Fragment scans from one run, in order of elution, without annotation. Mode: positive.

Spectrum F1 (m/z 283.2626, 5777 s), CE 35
108.937 5
120.993 5
149.025 8
163.087 4
167.150 5
177.098 4
225.118 10
239.118 5
247.171 45
265.176 100

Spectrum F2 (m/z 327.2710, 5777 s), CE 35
214.103 7
250.289 9
292.198 5
297.056 9
309.143 7
310.229 100

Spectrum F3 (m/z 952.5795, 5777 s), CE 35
329.315 15
415.409 4
463.148 6
477.449 8
505.724 6
567.183 5
611.405 4
831.517 40
891.769 7
916.479 7
934.881 15
935.523 100

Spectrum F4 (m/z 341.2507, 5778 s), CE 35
210.951 16
247.290 11
323.337 100

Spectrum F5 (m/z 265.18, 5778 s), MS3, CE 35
151.167 5
154.964 15
165.233 6
167.166 8
169.446 9
187.232 14
207.359 9
247.253 100

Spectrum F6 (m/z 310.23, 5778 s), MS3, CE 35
128.933 13
129.992 7
141.328 6
142.076 6
155.108 10
156.073 16
166.190 4
168.986 7
184.009 8
214.178 8
240.348 5
254.282 8
267.122 8
268.213 20
282.103 65
292.350 100

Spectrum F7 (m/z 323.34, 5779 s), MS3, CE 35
109.154 12
141.059 4
154.904 11
157.023 16
171.025 7
177.205 16
183.148 65
194.968 6
197.133 27
199.109 10
205.440 20
211.119 15
224.915 9
245.294 28
247.213 15
255.237 16
269.138 21
281.149 11
295.541 57
305.334 100

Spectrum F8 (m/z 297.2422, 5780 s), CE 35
197.077 4
239.226 14
261.229 6
279.236 100

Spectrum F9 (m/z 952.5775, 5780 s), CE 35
328.962 8
353.039 10
373.279 7
463.259 7
477.285 19
479.289 4
567.170 4
593.607 8
697.309 5
699.341 4
807.471 4
828.944 4
831.393 43
934.580 13
935.279 100
936.021 9

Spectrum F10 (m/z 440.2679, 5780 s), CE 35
134.111 6
144.976 10
158.948 13
184.224 7
188.230 6
201.114 11
225.002 10
277.178 9
303.226 7
312.939 11
324.392 13
327.931 8
338.281 7
339.399 12
347.833 7
353.286 30
357.274 10
373.008 11
381.292 9
391.347 10
394.155 45
395.807 7
403.488 10
404.166 10
404.927 24
421.473 32
422.203 100
423.278 33

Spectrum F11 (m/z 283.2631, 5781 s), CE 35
94.949 6
121.024 9
135.069 13
148.957 7
163.189 11
171.117 5
185.080 7
191.052 9
205.178 6
224.956 19
247.274 67
265.195 100

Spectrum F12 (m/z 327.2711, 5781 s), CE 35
228.100 4
297.129 6
310.240 100
311.284 7

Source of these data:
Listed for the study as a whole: food metagenome, blank sample
MS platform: LTQ-FT (Thermo Fisher Scientific)
Run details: organism: food metagenome; food: Lactic acid bacteria beverages
Title: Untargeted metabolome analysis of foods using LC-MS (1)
